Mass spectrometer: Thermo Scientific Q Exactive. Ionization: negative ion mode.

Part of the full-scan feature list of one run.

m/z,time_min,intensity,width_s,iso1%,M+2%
194.906,1.62,1.7e6,42,-,-
172.958,1.62,1.4e6,43,-,-
135.971,1.62,1.2e6,49,2,-
118.005,1.62,1.0e6,47,6,-
89.024,1.69,1.9e6,42,-,-
180.088,1.71,3.3e6,48,7,-
134.047,1.74,4.1e6,48,-,-
119.035,1.76,4.1e6,57,-,-
98.949,1.90,3.5e7,11,0,33
106.041,1.90,1.5e6,5,-,-
293.179,1.93,1.0e6,10,16,5
265.148,1.95,1.5e7,10,13,4
325.184,1.98,4.6e6,9,19,4
339.199,1.98,2.6e6,9,-,-
311.168,1.98,5.1e6,9,18,4
297.153,1.98,2.3e6,9,-,-
172.991,2.01,2.1e6,11,7,-
483.169,2.01,1.4e6,10,-,-
305.215,2.04,7.2e6,8,17,4
157.901,2.04,1.0e6,11,-,-
291.200,2.04,1.8e7,8,-,-
865.501,2.04,2.2e6,8,57,24
319.231,2.04,1.5e6,9,18,5
105.960,2.06,2.6e6,21,-,-
277.184,2.07,3.2e7,7,16,4
292.203,2.07,2.9e6,7,-,-
146.987,2.07,2.0e6,12,3,-
106.041,2.09,1.9e6,2,-,-
292.622,2.11,1.4e6,6,33,-
291.614,2.11,1.2e6,5,35,-
126.905,2.12,1.1e7,19,-,-
112.986,2.12,2.5e7,8,2,-
286.622,2.13,2.5e6,5,4,-
285.614,2.13,1.2e6,6,-,-
279.614,2.15,3.5e6,6,30,-
291.164,2.15,1.5e6,6,15,5
278.606,2.16,1.1e6,6,31,-
303.109,2.17,1.5e6,6,32,-
248.080,2.18,2.5e6,5,27,-
307.195,2.22,1.6e6,6,16,4
